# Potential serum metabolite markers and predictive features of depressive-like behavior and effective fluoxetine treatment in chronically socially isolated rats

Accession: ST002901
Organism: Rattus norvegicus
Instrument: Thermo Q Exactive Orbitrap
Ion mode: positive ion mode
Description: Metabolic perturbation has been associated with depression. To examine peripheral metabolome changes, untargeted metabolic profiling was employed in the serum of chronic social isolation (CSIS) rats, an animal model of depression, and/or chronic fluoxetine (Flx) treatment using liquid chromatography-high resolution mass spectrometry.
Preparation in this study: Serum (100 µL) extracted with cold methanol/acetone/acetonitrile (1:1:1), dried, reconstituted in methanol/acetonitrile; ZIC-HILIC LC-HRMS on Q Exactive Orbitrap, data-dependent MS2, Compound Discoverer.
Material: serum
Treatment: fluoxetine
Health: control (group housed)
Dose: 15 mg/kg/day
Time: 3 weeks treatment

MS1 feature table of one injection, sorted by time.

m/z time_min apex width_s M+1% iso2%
138.9942 3.57 4.2e5 13 - -
167.0068 3.57 3.8e5 13 - -
370.3665 3.57 3.2e5 16 - -
248.0832 3.57 2.8e5 13 - -
390.3354 3.57 2.5e5 23 - -
79.0501 3.57 1.3e5 16 - -
110.0197 3.57 9.0e4 19 - -
88.1118 3.57 7.8e4 23 - -
102.0548 3.57 7.4e4 13 - -
139.0499 3.62 5.8e5 23 - -
121.0281 3.62 4.8e5 16 - -
225.0805 3.62 4.2e5 13 - -
363.2089 3.62 3.8e5 13 - -
253.0479 3.67 8.9e5 23 - -
196.0599 3.67 3.0e5 16 - -
366.3353 3.67 3.0e5 23 - -
488.0626 3.67 1.5e5 19 - -
80.0494 3.67 3.6e4 23 - -
144.0652 3.73 6.2e5 16 - -
299.1592 3.73 3.9e5 13 - -
244.1901 3.73 2.6e5 26 - -
244.0269 3.73 1.9e5 16 - -
123.0853 3.73 1.6e5 29 - -
195.1224 3.73 1.0e5 13 - -
150.0547 3.79 7.3e5 16 - -
60.0445 3.79 5.6e5 13 - -
83.0398 3.79 7.5e4 10 - -
114.0911 3.79 7.1e4 32 - -
254.0930 3.84 1.1e6 16 - -
148.0423 3.84 5.8e5 16 - -
149.0707 3.84 2.0e5 16 - -
126.0546 3.84 1.7e5 16 - -
228.2682 3.89 1.6e6 13 - -
77.0376 3.89 7.5e5 16 - -
71.9894 3.89 6.1e5 13 - -
224.1032 3.89 6.0e5 13 - -
120.0804 3.89 5.9e5 13 - -
105.0690 3.89 4.8e5 13 - -
103.0531 3.89 3.7e5 19 - -
118.0646 3.89 3.6e5 13 - -
